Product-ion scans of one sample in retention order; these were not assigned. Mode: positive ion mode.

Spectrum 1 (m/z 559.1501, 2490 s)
559.1321	100

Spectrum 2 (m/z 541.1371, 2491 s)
223.0649	100
224.0673	38
225.0587	50
266.9912	34
267.9995	31
268.9954	38
285.0101	78
287.0042	34
299.0631	38
301.0611	44
355.0660	73
356.0751	79
357.0695	89
358.0697	42

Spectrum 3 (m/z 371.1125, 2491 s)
225.0423	16
265.0196	12
266.9973	50
267.9975	14
268.9783	38
281.0499	53
282.0451	17
283.0345	13
285.0090	100
286.0103	28
299.0618	55
300.0607	21
301.0619	17
303.0172	25

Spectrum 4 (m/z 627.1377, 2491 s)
137.0009	5
211.0179	5
467.1021	6
541.1194	7
559.1312	100
560.1313	52
561.1292	40
562.1282	11
563.1303	5
581.1063	9

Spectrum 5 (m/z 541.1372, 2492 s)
149.0427	35
209.0322	34
223.0633	100
225.0495	49
267.0030	60
267.9988	35
286.0102	36
287.0105	49
299.0646	74
300.0627	53
301.0603	47
355.0643	81
356.0685	76
357.0692	64

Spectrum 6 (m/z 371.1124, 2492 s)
149.0441	12
265.0184	14
267.0002	45
268.0011	13
268.9837	24
270.9770	13
281.0525	20
285.0110	100
286.0076	18
287.0059	18
299.0593	73
300.0568	18
301.0563	17
303.0133	19

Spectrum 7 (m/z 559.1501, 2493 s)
559.1326	100

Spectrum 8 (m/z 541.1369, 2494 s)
223.0621	33
224.0657	49
225.0574	44
267.0031	23
283.0514	24
285.0107	47
286.0104	44
287.0085	28
299.0570	38
301.0578	26
355.0748	46
356.0707	100
357.0682	94
358.0632	47

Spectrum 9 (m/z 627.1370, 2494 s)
137.0014	7
467.1022	6
468.1052	5
541.1207	11
542.1232	6
543.1194	6
559.1310	100
560.1307	64
561.1301	43
562.1298	18
563.1240	6
581.1075	7
582.1097	4
583.1152	4

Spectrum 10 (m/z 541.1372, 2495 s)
223.0648	69
225.0618	36
267.9985	37
268.9953	33
281.0559	31
283.0535	38
285.0098	31
287.0068	59
300.0640	60
301.0611	60
355.0689	89
356.0704	100
357.0684	88
358.0694	35

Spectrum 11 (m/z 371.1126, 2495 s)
149.0441	17
167.0566	10
266.9976	45
268.0025	21
268.9787	31
281.0506	20
282.0515	11
283.0334	29
285.0091	100
286.0083	26
287.0094	18
299.0610	41
300.0633	11
301.0589	10

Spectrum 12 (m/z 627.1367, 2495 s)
136.9993	8
211.0168	6
467.0994	6
541.1199	11
542.1131	5
543.1161	5
559.1315	100
560.1306	65
561.1297	38
562.1285	10
581.1140	6
582.1143	4

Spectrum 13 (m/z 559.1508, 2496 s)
559.1332	100

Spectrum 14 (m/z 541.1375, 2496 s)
223.0652	36
224.0614	53
267.0007	37
283.0509	34
285.0127	61
286.0136	31
287.0059	36
299.0635	28
300.0621	43
301.0603	43
355.0718	44
356.0706	88
357.0668	100
358.0630	28

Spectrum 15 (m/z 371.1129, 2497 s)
147.0675	11
149.0439	35
167.0564	16
225.0449	14
266.9981	46
268.0017	17
268.9807	45
281.0497	21
285.0088	100
286.0108	14
287.0048	25
299.0618	54
300.0599	15
303.0214	16

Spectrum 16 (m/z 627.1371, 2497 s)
137.0009	7
467.0977	4
541.1177	8
542.1170	4
559.1318	100
560.1324	56
561.1292	35
562.1299	16
563.1235	6
581.1083	6
582.1109	4

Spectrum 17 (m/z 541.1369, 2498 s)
223.0642	60
224.0642	47
282.0503	32
285.0091	68
286.0081	43
287.0072	37
288.0105	33
299.0624	63
300.0628	51
301.0594	33
355.0681	76
356.0723	88
357.0674	100
358.0646	61

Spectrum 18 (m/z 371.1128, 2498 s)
149.0452	17
151.0235	13
167.0576	16
266.9996	69
268.9810	20
269.9832	14
281.0514	29
283.0330	16
285.0102	100
286.0097	37
287.0060	16
299.0623	60
300.0639	24
301.0630	13

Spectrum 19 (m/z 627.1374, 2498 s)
137.0005	7
467.1010	5
469.1018	5
541.1188	8
542.1212	6
559.1322	100
560.1324	55
561.1304	36
562.1277	13
581.1146	5

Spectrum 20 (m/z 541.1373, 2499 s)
223.0643	48
224.0633	23
225.0588	48
226.0449	22
227.0426	23
267.0003	31
282.0537	39
285.0121	34
286.0096	28
287.0071	22
299.0641	28
355.0739	62
356.0723	100
357.0685	88

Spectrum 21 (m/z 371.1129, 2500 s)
149.0449	15
151.0251	11
225.0406	13
266.9995	55
267.9994	20
268.9803	22
281.0517	12
283.0308	14
285.0099	100
286.0109	31
287.0066	11
299.0623	52
300.0639	14
303.0205	14

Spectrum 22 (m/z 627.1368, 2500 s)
137.0023	5
541.1191	7
542.1196	6
559.1315	100
560.1326	51
561.1293	33
562.1294	14
563.1270	5
581.1122	4

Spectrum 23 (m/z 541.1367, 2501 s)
223.0659	67
225.0594	47
269.0009	48
281.0494	33
285.0097	74
286.0125	60
287.0086	59
299.0572	38
300.0640	49
301.0647	42
355.0718	100
356.0713	78
357.0697	94
358.0661	52

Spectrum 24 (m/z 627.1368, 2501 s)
137.0004	6
359.0564	5
541.1219	8
542.1196	5
559.1322	100
560.1328	44
561.1304	36
562.1299	10
581.1129	7

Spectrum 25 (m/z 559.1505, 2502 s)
559.1342	100

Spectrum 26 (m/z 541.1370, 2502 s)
223.0622	43
224.0648	36
225.0583	25
266.9992	20
268.9968	21
285.0107	38
286.0122	41
287.0093	31
299.0670	27
300.0627	28
355.0695	40
356.0721	59
357.0679	100
358.0707	32

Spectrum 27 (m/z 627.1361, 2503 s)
137.0005	6
467.0997	5
541.1215	8
542.1202	5
543.1204	5
559.1313	100
560.1339	43
561.1309	34
562.1293	10

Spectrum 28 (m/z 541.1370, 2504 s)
223.0639	39
224.0658	36
268.0028	32
281.0555	28
285.0120	44
286.0085	48
287.0080	45
299.0659	42
300.0627	35
301.0558	41
355.0681	44
356.0714	100
357.0684	50
358.0682	48

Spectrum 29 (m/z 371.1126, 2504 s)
167.0558	15
225.0448	12
265.0233	12
267.0005	39
267.9994	14
268.9796	43
281.0506	20
285.0104	100
286.0115	27
287.0038	15
299.0639	58
300.0616	17
301.0598	12
303.0194	14

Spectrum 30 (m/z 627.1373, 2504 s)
137.0002	7
467.1074	5
468.1016	4
541.1187	11
542.1218	7
543.1227	5
559.1313	100
560.1317	73
561.1320	39
562.1312	14
581.1116	10
582.1149	6

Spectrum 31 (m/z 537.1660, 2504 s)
147.0649	9
149.0451	15
223.0639	51
225.0440	26
266.9994	15
281.0516	14
285.0095	52
286.0117	12
299.0609	40
301.0602	10
355.0695	100
356.0710	46
357.0682	27
359.0246	10

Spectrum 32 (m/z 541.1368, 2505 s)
223.0626	52
224.0604	61
225.0487	29
227.0400	30
281.0539	29
283.0461	24
285.0097	57
286.0105	48
299.0590	35
300.0619	26
301.0601	37
355.0704	60
356.0684	65
357.0691	100

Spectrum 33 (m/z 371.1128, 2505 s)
149.0437	16
167.0530	14
265.0184	9
266.9999	48
268.0002	11
268.9774	29
281.0526	16
283.0280	14
285.0095	100
286.0114	21
287.0057	24
299.0601	48
300.0629	12
303.0204	8

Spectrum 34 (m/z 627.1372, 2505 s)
137.0009	4
468.1025	4
541.1208	4
542.1225	5
559.1304	100
560.1293	47
561.1287	33
562.1313	10
581.1119	8

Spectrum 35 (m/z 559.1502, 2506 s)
559.1335	100

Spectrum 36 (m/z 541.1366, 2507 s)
149.0442	36
223.0649	54
224.0646	41
268.0006	38
285.0115	41
286.0087	50
287.0079	34
299.0616	50
300.0611	51
301.0580	38
355.0707	49
356.0687	80
357.0699	100
358.0678	38

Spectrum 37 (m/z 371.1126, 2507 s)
149.0444	11
266.9988	62
267.9986	16
268.9766	38
269.9795	16
270.9689	14
281.0503	25
282.0497	19
283.0320	24
285.0096	100
286.0076	31
287.0072	21
299.0608	54
303.0193	11

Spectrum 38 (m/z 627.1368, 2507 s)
137.0009	4
211.0211	6
468.0995	4
541.1247	10
559.1312	100
560.1327	50
561.1309	33
562.1300	11
563.1281	4
581.1137	5
582.1171	4

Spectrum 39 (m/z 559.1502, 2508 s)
559.1336	100

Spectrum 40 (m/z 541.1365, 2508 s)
223.0636	52
225.0479	41
225.0614	55
267.9935	35
285.0120	49
286.0069	57
287.0069	47
299.0629	56
300.0640	38
301.0594	31
355.0701	53
356.0728	100
357.0665	99
359.0601	29

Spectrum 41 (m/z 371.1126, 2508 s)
149.0437	16
265.0197	14
267.0005	49
267.9994	14
268.9794	33
281.0505	34
282.0494	13
283.0331	19
285.0104	100
286.0112	36
287.0045	13
299.0626	76
300.0606	15
303.0211	15

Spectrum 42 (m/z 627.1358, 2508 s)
137.0005	6
211.0208	5
541.1199	9
543.1200	4
559.1320	100
560.1328	65
561.1302	38
562.1316	13
581.1125	8

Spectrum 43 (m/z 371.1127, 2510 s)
149.0448	15
167.0568	13
266.9989	65
268.0020	9
268.9743	18
281.0517	23
283.0274	22
285.0093	100
286.0089	42
287.0060	21
299.0607	73
300.0604	16
301.0628	10
303.0201	10

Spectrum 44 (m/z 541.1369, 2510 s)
223.0652	74
224.0650	34
226.0444	29
268.0021	23
285.0107	41
286.0070	34
287.0088	41
288.0069	21
299.0674	29
300.0595	39
355.0700	45
356.0715	75
357.0691	100
358.0661	22

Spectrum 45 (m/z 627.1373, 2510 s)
137.0007	4
467.1015	4
541.1224	9
542.1193	5
559.1323	100
560.1299	63
561.1296	40
562.1279	10
581.1122	9

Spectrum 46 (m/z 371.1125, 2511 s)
149.0452	35
167.0538	14
265.0185	17
266.9989	70
267.9995	16
268.9796	30
269.9798	23
281.0508	22
283.0323	20
284.0267	17
285.0102	100
286.0102	40
299.0625	81
300.0621	19

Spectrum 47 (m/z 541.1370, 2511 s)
223.0625	91
224.0640	29
225.0586	52
227.0366	30
267.0007	27
268.0021	31
285.0114	42
286.0108	46
287.0052	50
299.0601	26
301.0640	31
355.0743	100
356.0698	88
357.0723	90

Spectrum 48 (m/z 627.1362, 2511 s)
137.0012	4
359.0561	5
541.1237	10
542.1232	6
543.1224	5
559.1313	100
560.1343	45
561.1279	33
562.1302	13
581.1115	6
582.1102	5

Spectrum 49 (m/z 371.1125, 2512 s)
149.0445	23
167.0561	10
266.9983	49
268.0007	19
268.9810	30
281.0514	25
283.0337	15
285.0104	100
286.0101	31
287.0076	19
299.0598	71
300.0620	20
301.0564	15
303.0216	16

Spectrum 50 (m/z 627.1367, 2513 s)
137.0021	5
467.1026	5
541.1213	9
543.1174	4
559.1316	100
560.1324	50
561.1300	43
562.1317	9

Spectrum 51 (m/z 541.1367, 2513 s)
223.0639	71
224.0642	40
225.0522	33
227.0438	33
266.9975	50
268.9944	37
285.0097	47
286.0130	45
287.0094	41
300.0716	35
301.0586	42
355.0710	47
356.0698	100
357.0684	70

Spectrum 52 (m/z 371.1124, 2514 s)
149.0463	19
151.0243	12
266.9991	49
267.9987	12
268.9791	30
281.0502	18
283.0290	17
285.0097	100
286.0107	37
287.0110	12
299.0625	45
300.0677	14
301.0591	17
303.0221	14

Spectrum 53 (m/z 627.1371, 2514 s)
137.0014	5
467.1003	4
541.1205	13
559.1306	100
560.1307	52
561.1279	37
562.1281	9
581.1127	4

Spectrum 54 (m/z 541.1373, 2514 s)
223.0645	75
224.0643	39
225.0568	43
281.0507	31
283.0481	33
285.0082	50
286.0124	50
287.0089	54
299.0594	63
301.0597	33
355.0711	59
356.0679	100
357.0692	88
358.0639	32

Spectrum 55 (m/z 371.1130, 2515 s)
149.0457	41
167.0557	12
250.9680	10
266.9966	74
268.0004	21
268.9793	35
281.0525	40
283.0326	14
285.0107	100
286.0117	36
287.0066	20
299.0610	47
300.0645	21
303.0155	27

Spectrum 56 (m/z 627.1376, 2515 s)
541.1223	7
559.1301	100
560.1310	39
561.1283	30
562.1270	11
581.1082	5
582.1179	4

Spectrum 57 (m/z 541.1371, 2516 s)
223.0626	100
224.0643	21
225.0442	35
226.0452	23
266.9992	22
283.0594	22
285.0108	39
286.0073	32
287.0090	45
301.0654	43
355.0682	63
356.0657	51
357.0704	89
373.0976	20

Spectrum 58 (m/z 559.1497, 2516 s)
559.1325	100

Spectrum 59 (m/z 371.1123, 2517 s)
149.0414	26
167.0553	11
250.9667	11
265.0207	9
266.9999	38
268.9810	17
281.0499	14
283.0320	19
285.0095	100
286.0121	14
288.0072	10
299.0641	56
300.0614	13
303.0215	12

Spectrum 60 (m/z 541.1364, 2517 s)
223.0632	40
225.0586	69
267.9979	28
269.9956	29
285.0093	62
286.0098	36
287.0102	47
300.0633	55
301.0537	36
355.0681	78
356.0735	70
357.0659	100
358.0708	35
373.0974	33

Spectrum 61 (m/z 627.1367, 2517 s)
137.0004	5
226.9506	5
467.1095	5
541.1219	8
559.1313	100
560.1309	48
561.1304	40
562.1324	7
581.1115	7
582.1241	5
583.1124	4

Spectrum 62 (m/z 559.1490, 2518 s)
559.1333	100

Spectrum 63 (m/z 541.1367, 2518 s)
223.0619	86
224.0693	29
225.0558	39
281.0627	32
285.0111	95
287.0099	100
299.0590	65
300.0711	43
301.0598	53
355.0720	72
356.0687	40
357.0708	50
358.0712	36
375.0728	32

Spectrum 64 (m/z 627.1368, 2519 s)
158.9659	13
211.0259	5
226.9502	15
227.9506	5
352.8903	4
359.0560	6
467.1062	7
541.1190	8
542.1340	4
559.1324	100
560.1328	57
561.1309	37
562.1274	20
583.1093	5

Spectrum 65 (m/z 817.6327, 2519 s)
120.9705	51
122.0355	47
131.0697	47
183.8853	53
184.0727	81
226.9501	100
301.1729	49
420.8991	49
430.9209	49
442.2881	49
453.2427	49
559.1309	47
746.5012	86
814.5280	53

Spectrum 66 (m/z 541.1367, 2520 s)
129.9886	57
147.0668	58
193.0195	42
225.0452	64
264.2676	43
281.0574	42
282.0549	55
287.0042	87
289.1068	45
300.0628	74
302.0501	45
309.1295	43
356.0685	58
357.0669	100

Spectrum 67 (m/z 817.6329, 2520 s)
125.0008	28
184.0718	29
226.9477	100
270.9794	25
333.9732	25
365.1383	31
423.1678	63
430.9210	44
474.9345	26
545.1566	26
642.4824	28
652.3162	28
762.5649	26
814.5455	28

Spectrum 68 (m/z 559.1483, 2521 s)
158.9621	49
226.9478	44
287.1922	76
485.3463	31
557.1746	100

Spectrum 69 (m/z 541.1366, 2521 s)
123.1164	68
129.9878	95
146.9825	55
159.9693	57
174.9412	52
197.9786	62
223.0725	68
227.0322	52
267.9909	88
286.0003	50
301.0421	52
356.0756	100
375.0790	60
526.1906	57

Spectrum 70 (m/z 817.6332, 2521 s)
129.9886	28
135.0055	33
156.0856	28
158.9600	28
184.0695	100
226.9508	97
231.0197	33
242.9259	32
287.1968	31
364.9392	29
474.9304	40
613.5477	31
746.4948	40
747.5356	33

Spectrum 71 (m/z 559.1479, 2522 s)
125.0608	30
151.1452	23
158.9638	36
164.0127	22
216.9198	22
226.9512	55
287.1933	42
288.0160	42
288.1935	29
444.6664	25
480.1350	24
544.0803	24
557.1655	100
557.4052	26

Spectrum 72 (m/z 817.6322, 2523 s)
184.0703	87
226.9511	82
242.9209	51
295.1826	51
362.9228	80
366.3077	44
614.4343	47
664.4880	60
666.4882	67
746.5109	100
746.5619	82
747.5242	62
759.5378	69
815.6183	49

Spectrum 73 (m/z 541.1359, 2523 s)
149.0529	54
150.0522	59
158.9675	57
181.0201	57
223.0576	54
225.0408	100
226.9561	70
239.0968	57
281.0441	57
282.0456	65
339.1524	57
378.2061	62
538.4512	57
539.2177	76

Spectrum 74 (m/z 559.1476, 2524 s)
104.1081	26
158.9704	27
210.8214	28
225.0562	24
226.9506	36
245.0790	26
287.1954	77
288.1989	37
355.1855	42
493.8932	26
541.3472	27
556.2111	27
557.1642	100
557.3799	26

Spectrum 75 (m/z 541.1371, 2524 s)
149.0625	70
226.0498	64
241.2318	67
242.9300	61
252.2803	58
279.1573	61
299.0547	88
300.0555	100
301.0556	67
344.9949	58
411.0903	91
470.2879	64
501.4863	61
539.5585	67

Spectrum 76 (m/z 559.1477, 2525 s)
120.9682	32
158.9610	49
162.9448	31
218.0498	33
226.9475	83
287.1963	100
288.1910	40
327.2491	39
415.2888	36
483.2628	33
491.4217	38
557.0618	33
557.1744	71
557.4089	50

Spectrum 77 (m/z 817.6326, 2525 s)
184.0750	92
226.9545	69
242.9289	64
265.9634	67
287.2030	58
362.9272	100
369.2467	67
434.8932	58
450.3223	58
457.3105	61
472.3075	78
617.2751	58
746.5018	69
747.5020	75

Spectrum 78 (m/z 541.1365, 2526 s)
167.0615	54
194.1201	64
200.9517	51
226.9534	100
237.1097	59
299.0683	59
301.2141	56
413.0958	64
471.3014	64
476.2736	54
537.8462	54
538.3674	56
539.3486	69
539.4172	85

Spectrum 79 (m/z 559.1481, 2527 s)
158.9637	33
158.9899	31
168.9711	33
226.9486	56
279.1970	31
287.1978	100
351.2281	37
352.2257	36
355.1558	53
356.1844	55
357.0704	28
514.4534	31
557.1703	65
557.3566	29

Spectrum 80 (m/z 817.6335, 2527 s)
104.1056	59
158.9648	59
184.0717	85
217.0792	48
244.1616	52
295.9444	48
362.9285	74
365.1381	52
423.1713	80
430.9174	100
467.3520	48
566.8979	48
710.5050	46
746.5007	61

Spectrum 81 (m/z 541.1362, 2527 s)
129.9880	100
132.9887	28
158.9644	28
167.9776	27
200.9574	30
238.0862	31
254.2418	28
268.9906	35
286.0004	27
301.2073	34
347.9701	35
427.3844	30
539.3517	41
539.4384	23

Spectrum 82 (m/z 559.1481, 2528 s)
89.0794	33
104.1076	34
107.0841	41
226.9536	52
237.1147	36
287.1491	39
287.1936	100
316.1773	34
319.1857	36
353.2562	54
365.1209	38
411.1022	41
485.1046	38
557.1720	79

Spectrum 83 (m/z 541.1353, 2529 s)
117.1310	45
134.9998	45
158.9591	75
174.9331	52
234.0754	45
268.0003	48
270.9810	45
286.0072	100
299.0580	48
300.0661	45
359.0416	50
361.0297	48
539.3181	61
539.6136	45

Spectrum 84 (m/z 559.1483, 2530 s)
139.0373	21
158.9614	18
221.1639	19
226.9511	41
263.0952	17
287.2015	30
315.1563	18
315.1839	17
352.2388	27
438.8699	17
491.2585	20
509.8504	17
556.3934	25
557.1677	100

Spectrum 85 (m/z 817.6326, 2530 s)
231.1432	70
249.1039	50
270.9799	100
335.2164	55
339.2946	52
340.1961	65
362.9236	80
430.9053	50
487.2013	55
549.2809	55
635.9169	62
746.4953	72
747.5059	60
759.5416	58

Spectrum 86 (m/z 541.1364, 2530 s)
135.0090	65
158.9672	53
184.0685	56
197.9782	49
200.9562	53
223.0691	100
246.1506	51
257.2206	56
258.2771	49
288.2045	53
301.0553	53
302.0496	51
315.1422	49
496.3612	58

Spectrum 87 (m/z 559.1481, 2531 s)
108.0822	31
158.9659	43
216.9181	29
226.9558	51
237.1024	28
247.2342	31
284.2557	39
287.1948	56
302.0808	29
352.2285	28
365.1665	31
556.2784	28
557.1649	100
557.4888	35

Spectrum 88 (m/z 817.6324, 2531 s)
149.1352	32
173.0240	36
184.0685	53
185.9777	32
221.0752	33
226.9494	100
243.1530	45
430.9062	67
430.9469	47
479.3025	33
487.2086	62
592.8684	33
617.4480	32
746.5165	58

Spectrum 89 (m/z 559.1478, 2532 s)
102.1271	36
191.0741	30
225.0391	35
226.9520	57
230.1740	33
271.2811	30
289.0354	38
351.2275	49
352.2327	65
515.1749	33
556.1517	32
556.4190	44
557.1642	100
557.5310	38

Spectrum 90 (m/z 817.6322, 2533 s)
111.1188	31
158.9666	84
164.0099	37
226.9504	100
242.2888	33
268.9612	37
351.2275	47
409.7689	36
419.2117	39
430.9145	74
487.2032	37
607.3425	36
747.5208	36
814.5101	43

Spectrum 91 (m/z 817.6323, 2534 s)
133.0894	46
184.0754	42
197.0842	67
226.8982	37
226.9505	100
242.9330	37
362.9278	39
419.2080	40
430.9133	65
547.2610	46
746.5067	47
747.5081	95
748.5004	46
815.6124	39

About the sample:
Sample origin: Homo sapiens
MS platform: maXis
Run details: material: sputum; method: maXis instrument, HPLC; clinical group: cystic fibrosis
Data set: CF sputum HPLC CF v non-CF maxis
